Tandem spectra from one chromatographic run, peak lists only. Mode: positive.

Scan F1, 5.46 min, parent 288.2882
95.0811 41
106.0803 23
107.0880 21
209.8974 22
228.9603 21
247.8929 21
251.2122 28
270.2790 96
276.0858 27
288.2861 100

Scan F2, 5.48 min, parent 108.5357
98.0104 100
107.0202 86

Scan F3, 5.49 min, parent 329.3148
102.0530 37
119.0917 52
121.1003 39
129.0497 40
139.1189 54
148.0628 39
174.1284 50
183.1778 34
257.1326 41
268.2615 100

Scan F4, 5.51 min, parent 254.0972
160.8177 20
170.0757 21
172.0996 45
186.1114 20
218.1331 24
231.0859 25
232.0206 19
243.8531 20
252.1837 20
254.1001 100

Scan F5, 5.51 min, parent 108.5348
82.4324 19
97.5157 55
98.0129 44
98.5102 100
99.5323 44

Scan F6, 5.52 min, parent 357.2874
96.0846 45
153.1270 43
171.8875 52
212.0891 43
241.1933 44
289.0305 44
297.2542 95
298.2616 58
311.2229 46
357.2840 100

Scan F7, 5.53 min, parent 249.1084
87.0156 35
101.0613 26
107.0859 46
116.0095 33
117.0934 31
117.9986 26
161.0093 32
191.1404 31
197.0784 40
249.1073 100

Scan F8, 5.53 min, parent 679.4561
188.0936 27
202.0405 23
243.1582 27
321.8971 24
433.0766 24
437.2279 26
461.1826 25
537.1245 23
663.7812 26
679.4548 100

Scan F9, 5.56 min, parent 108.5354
87.0026 98
89.9400 77
96.0080 65
98.0129 80
106.0373 100

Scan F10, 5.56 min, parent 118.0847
107.0324 16
118.0847 100

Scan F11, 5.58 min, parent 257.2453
89.0623 28
136.1266 21
159.1604 23
185.1091 20
196.9610 24
204.8958 28
227.9715 27
235.0675 23
238.1866 28
257.2425 100

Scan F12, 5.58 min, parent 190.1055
87.0396 86
121.9658 92
130.0859 65
148.1061 100
154.9378 72
167.9460 86
172.9707 78
180.0992 75
182.9543 85
186.1247 83

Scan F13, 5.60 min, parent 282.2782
96.9804 10
110.0979 10
111.1121 11
123.1146 10
149.1313 10
153.1245 9
179.9686 12
201.0864 10
252.2940 9
282.2746 100

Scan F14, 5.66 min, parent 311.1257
83.0852 31
107.0921 23
136.9258 29
162.0881 30
167.1432 25
176.1356 26
268.2628 43
270.2440 25
309.1380 23
311.1255 100

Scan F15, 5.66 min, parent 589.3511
193.1298 12
202.1026 12
208.9537 13
289.1448 100
291.1533 13
307.1400 24
359.2144 13
421.0871 18
509.3448 14
529.3160 13

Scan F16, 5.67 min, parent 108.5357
87.0007 7
90.9487 40
98.0129 100
98.5115 44

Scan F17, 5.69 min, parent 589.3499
175.0924 12
215.0902 15
289.1464 100
290.1429 35
306.1670 17
307.1546 14
325.1688 12
358.9583 13
399.2423 13
586.8257 13

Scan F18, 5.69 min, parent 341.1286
133.0296 39
154.9301 39
172.9368 39
177.0919 36
215.1310 64
232.0750 39
240.2344 42
320.0877 33
339.1934 34
341.1319 100

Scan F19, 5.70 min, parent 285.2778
85.1032 81
150.1308 41
156.0857 46
197.1313 48
203.1766 41
209.2239 53
215.1718 43
250.1012 49
269.2123 62
285.2739 100

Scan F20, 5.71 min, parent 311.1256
97.0627 12
101.0573 12
142.9391 15
185.1336 12
235.2079 13
237.1999 14
265.2089 15
268.2640 12
295.2176 27
311.1241 100

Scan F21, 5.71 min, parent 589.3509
120.9579 41
175.0135 16
289.1435 100
290.1483 16
306.1662 18
307.1568 23
307.1819 16
311.1247 26
339.1605 18
341.1305 17

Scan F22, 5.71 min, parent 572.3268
107.0839 58
127.1103 47
131.0696 48
187.1487 53
198.9021 48
222.0881 44
242.1641 52
267.1191 55
289.1433 98
290.1458 100

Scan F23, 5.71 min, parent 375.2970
113.0735 54
121.1021 64
123.1212 67
159.1154 61
161.1311 96
187.1469 100
217.1886 58
299.8674 71
321.2910 67
357.2882 78

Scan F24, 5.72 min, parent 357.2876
126.1015 45
136.9142 42
163.1515 54
215.1194 42
255.2170 42
265.0211 46
278.1906 42
338.7030 44
341.1253 100
355.7866 42

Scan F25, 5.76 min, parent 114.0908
97.0255 23
114.0908 100

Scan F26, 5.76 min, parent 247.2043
97.0627 49
124.0871 46
133.0939 52
135.1135 53
147.1112 50
159.1130 45
164.8995 47
214.1903 51
229.1942 51
247.2016 100

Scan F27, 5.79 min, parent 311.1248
99.1163 46
114.0587 39
142.9362 36
149.0198 35
165.0732 41
193.2018 42
228.1790 38
268.2623 36
309.1679 35
311.1270 100

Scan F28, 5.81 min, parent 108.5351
89.9382 14
97.5196 19
98.0169 26
98.5121 100

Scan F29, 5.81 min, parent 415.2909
133.0824 31
231.9812 34
232.9238 27
244.1232 28
269.2124 27
270.1232 33
337.1208 39
355.2602 100
357.2746 32
413.2647 36

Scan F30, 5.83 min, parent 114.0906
96.0781 13
114.0899 100

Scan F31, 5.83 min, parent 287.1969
111.1140 15
137.1422 16
157.0210 17
229.1909 26
231.0949 18
236.2089 15
240.2067 15
241.2184 20
250.2175 16
287.1965 100

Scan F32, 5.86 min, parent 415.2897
171.1117 35
200.1208 35
220.9460 39
274.9145 34
355.2554 62
355.2823 48
357.1604 35
413.2714 86
413.7094 42
415.2849 100

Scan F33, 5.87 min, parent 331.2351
99.0529 5
114.8605 7
159.1180 6
166.1348 5
187.1072 5
214.1729 6
271.2029 100
271.2713 6
272.2068 18
331.2323 11

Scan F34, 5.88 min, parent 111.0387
79.0157 100
96.0119 89
97.0275 48
99.0116 98
101.0893 33

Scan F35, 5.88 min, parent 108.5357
98.3774 16
98.4800 15
98.5126 100
99.0272 14
99.2271 9
100.5145 40
106.0353 40
106.5189 21

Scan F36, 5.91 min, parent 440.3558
85.0354 40
177.1169 46
200.1461 44
319.8033 46
321.0952 42
385.1634 62
385.2726 42
404.2459 40
423.3382 100
424.2359 48

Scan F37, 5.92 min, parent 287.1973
107.0920 29
134.0334 21
163.1427 23
165.1241 23
197.1452 23
205.2033 25
220.0131 24
224.0029 26
285.2730 27
287.1957 100

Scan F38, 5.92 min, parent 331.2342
95.0488 45
129.0721 39
149.0584 39
205.1264 43
268.9448 39
271.1969 100
272.2044 85
289.2601 43
290.2381 52
316.1413 44

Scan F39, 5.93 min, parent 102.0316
79.0169 100
84.9620 41
88.0263 45
97.0279 39

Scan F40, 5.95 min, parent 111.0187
79.0139 67
83.0091 52
88.0254 100
97.0255 83
98.0267 73
100.1142 43
101.9385 64
102.0328 83
108.0178 29
109.0263 46

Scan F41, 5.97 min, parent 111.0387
79.0175 72
87.0027 80
88.0255 86
97.0255 89
98.0307 94
99.0128 87
100.0347 24
111.0382 100

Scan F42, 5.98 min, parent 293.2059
95.0869 33
169.1928 28
231.0255 31
231.2159 46
232.2114 23
241.1938 28
250.1579 39
275.0266 26
275.9571 25
293.2079 100

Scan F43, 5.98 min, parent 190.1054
87.0427 99
124.0450 58
130.0894 100
172.9787 58
176.1014 81
178.9913 51
186.9558 51

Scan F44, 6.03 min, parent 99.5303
79.0175 30
88.0199 66
91.0920 18
97.0275 100

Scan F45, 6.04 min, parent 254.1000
97.1137 36
110.0835 41
124.1226 47
129.0858 35
157.1183 36
167.1409 33
172.0932 100
235.1593 38
237.2199 48
250.0134 47

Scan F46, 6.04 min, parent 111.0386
79.0167 41
88.0208 49
97.0286 100
99.0174 51

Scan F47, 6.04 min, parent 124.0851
79.0140 26
82.0304 28
91.0266 25
122.0385 27
124.0843 100

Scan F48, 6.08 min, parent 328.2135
91.0502 34
117.0525 39
151.1092 31
151.1483 33
162.1060 30
231.2303 36
248.2600 100
268.2674 39
293.2365 32
311.1914 39

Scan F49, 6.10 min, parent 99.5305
79.2509 11
88.0218 64
88.5205 13
90.5248 52
97.0295 44
99.5310 100

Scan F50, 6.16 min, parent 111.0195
87.0009 53
88.0275 100
90.8626 21
96.0101 62
96.1328 29
98.9798 84
99.0135 99
99.9474 15
100.0487 44

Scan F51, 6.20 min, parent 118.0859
118.0354 20
118.0841 100

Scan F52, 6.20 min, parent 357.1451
93.0682 30
133.1031 33
172.0988 33
191.0883 29
203.1555 28
305.2411 30
318.9083 32
355.2443 29
355.3745 29
357.1450 100

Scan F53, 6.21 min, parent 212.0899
101.0573 33
130.0849 25
153.0902 23
155.1435 25
175.0794 29
195.1214 35
197.1064 28
198.2244 11
212.0877 100

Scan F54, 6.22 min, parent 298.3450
113.1011 12
125.0968 15
136.0735 13
141.1285 12
168.0338 11
186.2223 12
257.2601 11
263.2411 12
283.1732 11
298.3430 100

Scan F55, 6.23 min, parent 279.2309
109.0991 47
121.1047 54
131.0810 46
151.1508 54
165.1217 48
197.1594 50
205.0982 59
209.1579 81
260.1314 55
279.2270 100

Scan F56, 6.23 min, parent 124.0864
123.0397 16
123.0926 17
123.1191 21
124.0323 17
124.0869 100
124.1580 7

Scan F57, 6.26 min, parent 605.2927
157.1008 25
197.1203 23
328.1295 20
347.1257 21
347.2516 21
372.2466 21
413.2809 20
485.4391 29
586.3204 23
605.2927 100

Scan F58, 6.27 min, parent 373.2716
107.0662 58
187.0244 30
207.1349 29
268.0655 27
275.2640 46
289.3482 32
311.2369 27
315.2761 29
371.2772 30
373.2664 100

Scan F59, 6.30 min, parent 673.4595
114.1415 13
145.1311 13
227.1950 11
263.2378 14
322.0720 16
344.9550 13
365.1374 16
399.1793 13
591.4292 12
673.4606 100

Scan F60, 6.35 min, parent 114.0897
91.0027 23
114.0905 100

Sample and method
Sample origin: Homo sapiens
MS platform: maXis
Material: skin swab, Arm
Clinical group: healthy
Treatment: personal products before study
Method: C18 positive ESI, maXis Q-TOF
Time: week 0
Study: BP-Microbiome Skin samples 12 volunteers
